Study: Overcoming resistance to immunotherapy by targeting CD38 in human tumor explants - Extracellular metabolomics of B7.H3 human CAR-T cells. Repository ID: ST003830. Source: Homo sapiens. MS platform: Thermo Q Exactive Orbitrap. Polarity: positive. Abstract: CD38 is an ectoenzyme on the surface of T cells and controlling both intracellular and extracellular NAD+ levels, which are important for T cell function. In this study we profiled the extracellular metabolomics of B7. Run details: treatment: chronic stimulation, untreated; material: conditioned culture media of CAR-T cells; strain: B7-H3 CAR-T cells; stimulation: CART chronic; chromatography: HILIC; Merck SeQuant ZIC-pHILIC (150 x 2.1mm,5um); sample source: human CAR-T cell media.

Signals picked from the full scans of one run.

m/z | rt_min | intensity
118.103 | 6.14 | 3.7e5
171.028 | 6.14 | 3.5e5
90.066 | 6.16 | 7.0e5
254.150 | 6.16 | 5.0e5
290.123 | 6.16 | 3.4e5
276.108 | 6.18 | 5.6e5
207.103 | 6.18 | 5.1e5
228.098 | 6.18 | 4.8e5
150.051 | 6.20 | 1.6e6
188.061 | 6.20 | 7.8e5
225.087 | 6.20 | 7.8e5
325.122 | 6.20 | 4.1e5
173.056 | 6.22 | 2.7e6
248.149 | 6.22 | 9.5e5
150.106 | 6.22 | 4.5e5
322.107 | 6.24 | 1.1e6
154.050 | 6.24 | 1.1e6
142.123 | 6.24 | 5.7e5
337.162 | 6.24 | 3.8e5
160.097 | 6.24 | 3.4e5
142.098 | 6.26 | 1.6e6
377.146 | 6.26 | 1.1e6
230.129 | 6.26 | 6.5e5
115.054 | 6.26 | 6.2e5
183.077 | 6.26 | 5.9e5
239.086 | 6.26 | 5.7e5
277.103 | 6.26 | 4.5e5
156.077 | 6.26 | 4.1e5
217.105 | 6.28 | 3.8e5
74.024 | 6.28 | 3.7e5
170.060 | 6.30 | 2.1e6
213.099 | 6.30 | 1.4e6
227.079 | 6.30 | 1.3e6
150.068 | 6.30 | 7.6e5
150.109 | 6.30 | 7.5e5
243.053 | 6.30 | 6.1e5
249.108 | 6.30 | 5.6e5
135.038 | 6.30 | 3.5e5
132.081 | 6.31 | 3.2e6
150.052 | 6.31 | 2.8e6
409.187 | 6.31 | 1.3e6
213.087 | 6.31 | 1.3e6
130.065 | 6.31 | 1.2e6
143.073 | 6.31 | 1.0e6
133.028 | 6.31 | 7.6e5
140.044 | 6.31 | 5.7e5
160.076 | 6.31 | 5.5e5
150.046 | 6.31 | 4.7e5
172.079 | 6.31 | 3.9e5
301.120 | 6.31 | 3.8e5
157.072 | 6.31 | 3.7e5
208.118 | 6.33 | 2.1e6
249.061 | 6.33 | 1.7e6
188.080 | 6.33 | 1.3e6
142.065 | 6.33 | 8.6e5
205.082 | 6.33 | 7.1e5
157.097 | 6.33 | 6.8e5
189.068 | 6.33 | 6.3e5
105.001 | 6.33 | 5.9e5
188.082 | 6.33 | 5.5e5
188.056 | 6.33 | 3.5e5
151.058 | 6.35 | 3.3e6
142.098 | 6.35 | 2.5e6
282.120 | 6.35 | 2.4e6
109.063 | 6.35 | 2.2e6
87.026 | 6.35 | 2.2e6
205.087 | 6.35 | 1.1e6
105.037 | 6.35 | 1.0e6
134.031 | 6.35 | 9.7e5
160.108 | 6.35 | 8.5e5
160.095 | 6.35 | 6.6e5
218.121 | 6.35 | 6.4e5
388.190 | 6.35 | 6.1e5
115.021 | 6.35 | 6.0e5
172.116 | 6.35 | 5.8e5
85.028 | 6.35 | 5.8e5
128.107 | 6.35 | 4.4e5
291.116 | 6.35 | 4.4e5
191.085 | 6.35 | 4.3e5
190.074 | 6.35 | 4.1e5
273.160 | 6.35 | 3.7e5
184.108 | 6.37 | 2.3e6
155.069 | 6.37 | 2.0e6
206.095 | 6.37 | 1.1e6
117.057 | 6.37 | 7.4e5
100.051 | 6.37 | 6.5e5
107.066 | 6.37 | 5.4e5
185.065 | 6.37 | 5.2e5
95.060 | 6.37 | 4.4e5
196.097 | 6.37 | 4.0e5
195.077 | 6.37 | 4.0e5
158.068 | 6.39 | 2.2e6
138.055 | 6.39 | 2.1e6
177.102 | 6.39 | 5.3e5
133.084 | 6.39 | 3.9e5
107.060 | 6.39 | 3.6e5
150.070 | 6.41 | 4.7e5
193.134 | 6.41 | 3.6e5
194.022 | 6.43 | 7.3e5
241.082 | 6.43 | 5.8e5
